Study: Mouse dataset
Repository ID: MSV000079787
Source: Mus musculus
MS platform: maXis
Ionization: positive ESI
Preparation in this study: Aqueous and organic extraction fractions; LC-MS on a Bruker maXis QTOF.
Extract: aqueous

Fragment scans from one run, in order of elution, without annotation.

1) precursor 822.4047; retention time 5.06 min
strong (>30%): 822.401 610.319 511.284 494.265 493.276 412.220 394.207 298.174 280.164 247.142 245.077 214.119 199.107 181.098

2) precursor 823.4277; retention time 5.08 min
strong (>30%): 611.323 610.320 511.285 493.276 394.208 298.174 280.164 214.117 199.109 181.099 120.080
medium (5-30%): 445.249 412.216 395.197

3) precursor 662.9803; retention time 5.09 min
strong (>30%): 572.217 518.272 443.172 431.242 388.164 314.133 296.120 257.140 230.113 217.081 195.075 129.102 119.081 110.070

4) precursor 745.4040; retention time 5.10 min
strong (>30%): 656.689 640.831 640.328 639.829 639.328 484.280 237.124 227.103 213.161 199.107 185.163 166.083 129.102
medium (5-30%): 120.079

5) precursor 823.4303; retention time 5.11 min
strong (>30%): 610.322 494.271 493.278 394.206 311.173 298.171 280.165 217.075 214.117 199.112 181.095 141.110 136.075 120.078

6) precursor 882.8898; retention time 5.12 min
strong (>30%): 811.304 756.336 644.261 643.254 573.222 572.218 501.181 473.186 388.097 273.072 231.061
medium (5-30%): 502.183 389.099 158.045

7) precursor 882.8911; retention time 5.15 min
strong (>30%): 696.273 643.256 573.224 572.219 502.184 501.183 473.186 388.099 273.072 231.061
medium (5-30%): 811.305 756.340 389.100 158.046

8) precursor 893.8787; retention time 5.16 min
strong (>30%): 893.880 643.259 480.272 201.127 129.101
medium (5-30%): 884.854 554.245 250.121 231.064 200.139 173.131 147.111 137.080 120.079

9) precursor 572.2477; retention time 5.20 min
strong (>30%): 572.244 555.242 554.242 552.203 534.197
medium (5-30%): 556.252 556.207 554.739 553.218 537.236 535.199 527.213 516.190 129.097

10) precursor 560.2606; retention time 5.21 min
strong (>30%): 560.261
medium (5-30%): 558.233 524.252 518.223 506.225 126.022
weak (<5%): 557.750 544.205 540.232 535.210 522.223 201.125 129.099 120.080

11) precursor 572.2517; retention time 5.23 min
strong (>30%): 554.242 553.226 552.224 534.197
medium (5-30%): 572.256 570.239 562.225 555.238 554.749 536.225 522.229 201.121 136.077 129.104

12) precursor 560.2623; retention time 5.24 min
strong (>30%): 560.262 558.245
medium (5-30%): 557.242 554.232 552.246 546.761 536.226 534.212 525.237 524.245 522.222 506.227 337.253 129.100

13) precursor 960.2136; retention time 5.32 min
strong (>30%): 832.399 832.154 831.899 831.645 831.401 129.102 120.080
medium (5-30%): 832.870 832.654 832.068 827.405 827.126 552.219 261.120

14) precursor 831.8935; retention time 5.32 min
strong (>30%): 278.148 260.132 240.132 159.091 129.102 120.081
medium (5-30%): 661.361 500.226 377.219 376.143 263.102 147.114 136.077 121.085

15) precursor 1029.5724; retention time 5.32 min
strong (>30%): 514.283 497.273 496.270 480.278 478.260 460.250
medium (5-30%): 515.282 498.279 481.280 479.264 462.266 337.249 335.239 126.021

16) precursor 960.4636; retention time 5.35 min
strong (>30%): 832.397 832.151 831.898 831.649 831.396 278.153 147.110 120.079
medium (5-30%): 844.745 833.402 832.905 159.089 130.084 129.100

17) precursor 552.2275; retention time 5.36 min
strong (>30%): 552.228
medium (5-30%): 536.238 535.222 534.219 518.220 136.077
weak (<5%): 537.236 516.200 410.772 392.139 342.718 280.167 205.099 159.089

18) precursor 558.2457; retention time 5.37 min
strong (>30%): 558.246
medium (5-30%): 556.232 555.248 538.234 537.240 523.222 522.224 520.221 476.489 323.154 196.144 136.071 129.101 120.082

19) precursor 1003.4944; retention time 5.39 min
strong (>30%): 1003.500 973.452 897.435 511.286 493.270 442.277 412.216 395.206 394.204 280.164 260.103 214.117 187.105 129.099

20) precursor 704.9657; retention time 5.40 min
strong (>30%): 260.105 187.144 136.075 129.101
medium (5-30%): 604.381 453.798 401.166 373.186 251.147 240.134 201.121 120.080 110.071 104.051

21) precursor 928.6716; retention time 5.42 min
strong (>30%): 622.360 261.088 159.092 129.101
medium (5-30%): 928.674 850.497 787.342 515.244 387.189 331.125 314.092 136.076 130.065 104.053

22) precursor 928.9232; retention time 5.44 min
strong (>30%): 769.355 629.286 388.188 316.127 159.092 130.066 129.102 120.080 102.053
medium (5-30%): 622.374 464.236 331.119 244.091 234.119

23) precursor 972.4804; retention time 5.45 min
strong (>30%): 756.333 643.255 572.219 558.248 501.182
medium (5-30%): 913.347 855.409 645.254 644.253 622.022 573.227 388.100 185.126 120.081

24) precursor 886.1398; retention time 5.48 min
strong (>30%): 859.440 745.341 530.732 494.266 331.128 260.141 259.139 244.091 216.097 159.091 155.080 129.101 129.066 120.078

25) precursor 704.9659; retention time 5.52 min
strong (>30%): 260.106 215.139 187.143 149.073 136.075 129.102 102.055
medium (5-30%): 668.900 261.160 240.132 201.124 175.117 120.081 104.051

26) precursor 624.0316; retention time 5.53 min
strong (>30%): 622.029
medium (5-30%): 558.015 540.007 477.990
weak (<5%): 393.969

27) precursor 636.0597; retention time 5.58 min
strong (>30%): 365.199 200.137 195.086 147.112 136.076 120.079
medium (5-30%): 466.257 371.168 310.212 201.117 186.126 171.111 129.099 119.048

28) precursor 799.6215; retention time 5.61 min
strong (>30%): 240.132 199.176 186.125 169.132 159.090 155.079 136.073 129.102 120.080
medium (5-30%): 298.140 249.120 221.128 110.070 101.070

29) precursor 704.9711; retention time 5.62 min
strong (>30%): 260.105 187.144 129.102 120.079
medium (5-30%): 669.396 668.904 604.388 243.082 216.101 200.142 175.123 159.093 149.075 136.076

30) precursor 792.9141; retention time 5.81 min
strong (>30%): 538.275 500.214 463.268 462.267 337.251
medium (5-30%): 560.263 554.243 502.253 501.212 480.281 464.268 338.256 319.239 129.103

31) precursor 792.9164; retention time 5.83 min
strong (>30%): 462.266
medium (5-30%): 560.255 555.257 554.239 538.278 518.221 502.255 501.211 500.210 480.273 463.271 337.249 319.244 211.140

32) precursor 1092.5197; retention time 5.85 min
strong (>30%): 1092.522 560.258 538.272 463.266 462.266 288.098
medium (5-30%): 824.497 717.421 561.272 554.241 342.128 337.251 216.101 129.102

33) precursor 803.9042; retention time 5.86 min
strong (>30%): 480.283 463.265 462.265 337.252
medium (5-30%): 560.256 554.240 538.268 502.252 500.210 498.285 319.237 183.149 129.102 126.025

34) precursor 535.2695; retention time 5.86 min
strong (>30%): 502.258 500.214 484.245 463.267 462.265 413.263 395.254 337.251 148.003
medium (5-30%): 520.264 518.224 377.241 338.255 319.241

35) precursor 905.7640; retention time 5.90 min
strong (>30%): 756.422 699.395 554.242 462.268 337.254 299.165 228.135 129.103
medium (5-30%): 464.268 300.171 244.096 227.137 199.069 104.055

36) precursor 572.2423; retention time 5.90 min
strong (>30%): 572.250 570.209 555.246 554.244 534.198 516.182
medium (5-30%): 553.201 552.206 537.260 537.225 519.196 518.182 517.183 515.178

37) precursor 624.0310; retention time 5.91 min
strong (>30%): 622.029
medium (5-30%): 540.005 477.988
weak (<5%): 558.015

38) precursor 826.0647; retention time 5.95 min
strong (>30%): 560.269 554.248 462.263 342.128 187.143 136.078 129.101 120.081
medium (5-30%): 774.486 561.265 504.260 337.250 245.130 186.125

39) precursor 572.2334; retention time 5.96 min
strong (>30%): 554.245 552.198 535.200 534.193 517.186 516.188
medium (5-30%): 572.234 570.217 553.193 518.182 514.171 438.068 355.271 253.197

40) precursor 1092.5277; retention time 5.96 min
strong (>30%): 890.025 824.490 560.261 554.243 538.275 462.271 288.106 136.075
medium (5-30%): 337.251 327.185 290.121 240.131 215.136 120.084

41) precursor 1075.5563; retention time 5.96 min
strong (>30%): 561.266 560.263 462.266
medium (5-30%): 1055.558 857.403 562.276 555.261 554.251 543.261 538.274 463.268 155.079 129.105 120.080

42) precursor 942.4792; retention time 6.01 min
strong (>30%): 560.259 337.255 261.120 247.146 242.146 219.155 187.141 186.090 183.152 159.090 136.075 129.101 120.080 110.070

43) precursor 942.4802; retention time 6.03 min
strong (>30%): 247.142 219.148 215.138 159.092 136.075 129.102 120.080
medium (5-30%): 704.337 358.146 337.245 263.099 243.135 231.118 101.069

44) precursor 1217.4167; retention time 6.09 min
strong (>30%): 888.111 694.601 687.355 662.591 546.482 523.860 216.098 191.118 187.107 136.074 129.101 120.081 110.070
medium (5-30%): 101.068

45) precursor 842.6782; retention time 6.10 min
strong (>30%): 136.075 129.101 120.080
medium (5-30%): 825.510 717.415 707.313 421.286 375.126 244.165 231.101 205.102 187.142 159.089 110.071

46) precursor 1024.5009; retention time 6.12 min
strong (>30%): 896.937 872.412 535.287 442.268 436.223 295.138 280.168 215.138 181.100 171.114 168.069 142.083 129.101 120.079

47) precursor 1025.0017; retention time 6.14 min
strong (>30%): 955.478 897.443 700.369 553.295 536.286 535.289 454.226 442.271 437.211 436.216 181.097 129.100 120.080 110.069

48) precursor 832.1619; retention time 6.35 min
strong (>30%): 244.091 240.134 218.148 129.100 120.079 101.075
medium (5-30%): 779.239 491.257 403.187 221.124 212.100 195.075 185.053 136.074

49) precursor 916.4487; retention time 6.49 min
strong (>30%): 803.366 526.228 503.787 301.149 226.117 213.085 187.071 183.111 159.088 136.073 130.068 129.103 120.080 110.070

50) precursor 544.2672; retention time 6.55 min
strong (>30%): 544.266
medium (5-30%): 542.240 538.244 527.266 526.260 524.250 518.207 509.236 508.261 506.230 504.263 487.521 365.290 250.109

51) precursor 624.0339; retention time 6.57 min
strong (>30%): 622.029
medium (5-30%): 540.004 477.988
weak (<5%): 558.014 475.991 393.970

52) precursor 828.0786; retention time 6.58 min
strong (>30%): 544.269 538.260 258.147 241.077 226.120 201.124 173.125 169.097 159.088 141.101 136.075 129.102 120.080 110.071

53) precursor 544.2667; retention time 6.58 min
strong (>30%): 544.265
medium (5-30%): 542.246 541.239 538.250 527.252 526.255 508.246 502.231 436.087 334.308 321.265 321.233 309.065 242.008

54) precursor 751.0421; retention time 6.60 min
strong (>30%): 694.361 647.349 538.245 419.243 392.144 223.154 213.085 175.118 171.111 143.120 136.074 129.102 120.079 110.071

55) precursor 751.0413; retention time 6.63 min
strong (>30%): 286.155 191.117 155.081 136.075 129.102 120.079 110.069
medium (5-30%): 455.210 229.124 215.136 171.115 159.094 158.092 116.069

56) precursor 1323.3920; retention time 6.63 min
strong (>30%): 464.279 334.137 129.102 120.079
medium (5-30%): 1319.358 1313.033 1301.581 1301.038 1271.730 544.255 228.180 226.154 183.153 136.076

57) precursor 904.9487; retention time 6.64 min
strong (>30%): 904.944 173.127 129.102
medium (5-30%): 701.302 464.280 400.229 257.132 217.133 215.135 212.104 159.093 136.076 120.081 110.069

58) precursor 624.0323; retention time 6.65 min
strong (>30%): 622.029
medium (5-30%): 540.006 477.990
weak (<5%): 558.015

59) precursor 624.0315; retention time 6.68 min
strong (>30%): 622.028
medium (5-30%): 540.004 477.988

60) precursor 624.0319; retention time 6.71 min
strong (>30%): 622.029
medium (5-30%): 540.005
weak (<5%): 477.989 475.993

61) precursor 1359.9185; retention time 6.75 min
strong (>30%): 464.279 136.074 120.079
medium (5-30%): 1358.305 1337.752 1280.005 1136.406 440.243 382.201 227.101 187.101 183.148 173.091 129.104

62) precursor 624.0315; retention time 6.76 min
strong (>30%): 622.028
medium (5-30%): 540.005 477.989
weak (<5%): 558.012

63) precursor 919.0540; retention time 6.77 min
strong (>30%): 850.450 544.261 249.119 244.096 240.133 217.133 201.121 185.166 159.088 143.119 141.103 136.074 129.100 120.079

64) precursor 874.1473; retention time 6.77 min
strong (>30%): 850.432 282.183 229.116 228.133 201.122 197.128 173.128 171.110 167.077 159.089 136.074 129.101 120.079 110.072

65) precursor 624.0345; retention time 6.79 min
strong (>30%): 622.028
medium (5-30%): 540.005 477.988

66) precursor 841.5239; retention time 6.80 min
strong (>30%): 185.163 136.075 129.101 120.081 110.070
medium (5-30%): 431.271 230.114 201.125 197.125 186.123 185.088 169.134 169.096 159.090

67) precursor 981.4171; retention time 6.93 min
strong (>30%): 244.086 183.113 159.092 136.075 129.102 120.079
medium (5-30%): 969.535 946.512 280.162 243.147 242.148 211.144 209.096 171.112

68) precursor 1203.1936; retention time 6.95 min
strong (>30%): 470.223 357.138 246.108 244.092 229.083 120.080
medium (5-30%): 709.335 581.276 358.141 357.177 235.106 216.096 197.128 173.053

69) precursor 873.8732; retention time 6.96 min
strong (>30%): 217.138 159.090 136.074 130.066 129.101 120.079 110.072
medium (5-30%): 540.336 235.106 229.116 201.126 187.145 171.114 155.079

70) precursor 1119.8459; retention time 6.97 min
strong (>30%): 470.224 357.175 357.140 246.109 244.092 229.082 227.101 136.075 120.080
medium (5-30%): 450.237 228.133 199.107 133.059 129.101

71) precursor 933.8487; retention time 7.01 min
strong (>30%): 488.212 374.169 357.138 246.108 244.091 229.117 229.084 227.103 201.122 171.109 136.073 129.102 120.081 103.053

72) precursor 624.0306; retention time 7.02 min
strong (>30%): 622.029
medium (5-30%): 558.016 540.006
weak (<5%): 477.988

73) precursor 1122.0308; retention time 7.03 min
strong (>30%): 470.222 357.138 319.196 246.107 244.093 229.082 129.102 120.081
medium (5-30%): 709.339 450.235 235.107 226.081 201.084 136.073

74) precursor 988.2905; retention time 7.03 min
strong (>30%): 470.223 357.137 319.199 246.105 244.092 229.080 227.106 226.082 216.100 199.107 183.116 136.074 129.102 120.080

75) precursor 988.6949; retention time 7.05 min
strong (>30%): 357.170 357.139 246.107 244.094 229.081 227.104 226.079 136.075 129.101 120.080 101.071
medium (5-30%): 242.148 199.107 133.060

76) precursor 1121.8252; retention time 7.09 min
strong (>30%): 357.137 246.106 244.093 235.106 229.081 129.104 120.079
medium (5-30%): 709.326 427.205 319.197 228.132 227.101 216.101 159.089

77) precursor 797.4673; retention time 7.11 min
strong (>30%): 441.366 383.346 331.185 267.109 261.159 244.089 201.122 200.140 173.126 159.090 141.017 136.075 129.100 120.080

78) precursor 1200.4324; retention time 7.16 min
strong (>30%): 470.217 358.144 357.176 357.139 246.107 244.091 235.106 231.096 219.079 197.131 138.054 136.075 129.101 101.072

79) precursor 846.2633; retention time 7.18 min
strong (>30%): 136.076 129.101 120.080 110.070
medium (5-30%): 751.376 514.282 241.082 187.142 186.127 186.089 183.115 173.128 159.090 132.083

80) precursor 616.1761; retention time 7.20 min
strong (>30%): 616.173
medium (5-30%): 559.183 558.168 557.256 557.160 556.168 521.872 502.247 473.921 432.897 360.054 322.028 148.003 129.064

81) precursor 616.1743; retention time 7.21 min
strong (>30%): 616.178 557.161
medium (5-30%): 614.177 596.163 559.165 558.166 556.169 520.273 482.521 462.266 458.179 430.403 404.860 231.051

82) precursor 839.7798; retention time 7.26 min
strong (>30%): 136.076 129.102 120.081
medium (5-30%): 800.944 685.330 239.174 235.118 226.117 216.097 202.118 173.095 159.091 155.081 110.073

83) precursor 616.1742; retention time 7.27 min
strong (>30%): 616.173 557.162
medium (5-30%): 614.177 559.166 558.164
weak (<5%): 556.187 544.157 525.074 498.158 496.137 447.254 437.318 357.980 118.066

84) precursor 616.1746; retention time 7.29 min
strong (>30%): 616.174 557.159
medium (5-30%): 614.180 559.174 558.163 556.168 543.154 498.159
weak (<5%): 555.153 459.241 420.057 145.100 128.071 122.097

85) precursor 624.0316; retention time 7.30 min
strong (>30%): 622.029
medium (5-30%): 540.006 477.988
weak (<5%): 558.018

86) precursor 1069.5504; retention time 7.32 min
strong (>30%): 424.364 423.359 145.048
medium (5-30%): 599.388 581.379 567.401 406.359 405.349 217.193 203.178 147.064 136.073 127.039 120.082

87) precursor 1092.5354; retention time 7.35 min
strong (>30%): 1092.545 507.136 491.229 483.245 230.112 211.144 204.083 157.130 145.047 138.056 136.077 129.103 120.081 110.071

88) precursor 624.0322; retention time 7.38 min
strong (>30%): 622.029
medium (5-30%): 540.004 477.989

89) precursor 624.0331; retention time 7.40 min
strong (>30%): 622.029
medium (5-30%): 558.013 540.004 477.987
weak (<5%): 393.971

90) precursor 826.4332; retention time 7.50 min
strong (>30%): 529.283 240.133 235.105 230.128 213.154 201.121 183.114 159.090 136.074 130.065 129.102 120.078 110.072
medium (5-30%): 242.144

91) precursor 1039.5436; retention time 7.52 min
strong (>30%): 424.365 423.360 405.351 244.092 145.047 129.102 120.078 110.072
medium (5-30%): 872.421 622.038 204.080 201.122 187.142 129.063
